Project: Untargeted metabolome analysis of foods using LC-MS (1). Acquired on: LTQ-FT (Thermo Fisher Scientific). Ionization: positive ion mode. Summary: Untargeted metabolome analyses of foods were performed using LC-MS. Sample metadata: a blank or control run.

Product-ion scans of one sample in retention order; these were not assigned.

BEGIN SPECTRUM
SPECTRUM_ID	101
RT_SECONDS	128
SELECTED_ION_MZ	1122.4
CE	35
(775.5, 100); (759.9, 45)
END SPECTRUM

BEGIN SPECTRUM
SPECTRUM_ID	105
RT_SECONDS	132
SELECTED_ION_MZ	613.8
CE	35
(376.0, 100)
END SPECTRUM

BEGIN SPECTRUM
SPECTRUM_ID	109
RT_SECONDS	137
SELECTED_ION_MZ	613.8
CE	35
(392.1, 100)
END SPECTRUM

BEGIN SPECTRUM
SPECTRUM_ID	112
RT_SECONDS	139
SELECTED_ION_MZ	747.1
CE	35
(531.1, 100); (714.8, 40)
END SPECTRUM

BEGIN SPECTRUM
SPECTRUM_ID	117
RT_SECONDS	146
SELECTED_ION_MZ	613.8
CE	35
(250.0, 100)
END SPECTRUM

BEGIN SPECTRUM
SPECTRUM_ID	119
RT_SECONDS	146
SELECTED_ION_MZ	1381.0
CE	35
(989.3, 100); (671.8, 97); (854.7, 92)
END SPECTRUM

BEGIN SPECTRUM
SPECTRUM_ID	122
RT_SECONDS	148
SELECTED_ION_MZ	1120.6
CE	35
(436.6, 100); (861.2, 81); (872.1, 73)
END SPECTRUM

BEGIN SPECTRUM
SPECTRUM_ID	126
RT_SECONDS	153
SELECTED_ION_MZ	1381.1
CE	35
(1275.7, 100)
END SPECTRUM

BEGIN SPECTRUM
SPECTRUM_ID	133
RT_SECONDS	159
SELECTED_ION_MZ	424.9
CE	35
(285.6, 100)
END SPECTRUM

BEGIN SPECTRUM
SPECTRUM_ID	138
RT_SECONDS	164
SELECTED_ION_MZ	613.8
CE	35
(514.8, 100)
END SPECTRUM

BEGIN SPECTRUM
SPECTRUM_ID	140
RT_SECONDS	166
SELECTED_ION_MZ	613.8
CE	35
(342.3, 100); (595.6, 66)
END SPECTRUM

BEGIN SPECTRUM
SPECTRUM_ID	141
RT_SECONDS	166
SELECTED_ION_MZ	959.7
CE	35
(397.1, 100); (955.9, 20)
END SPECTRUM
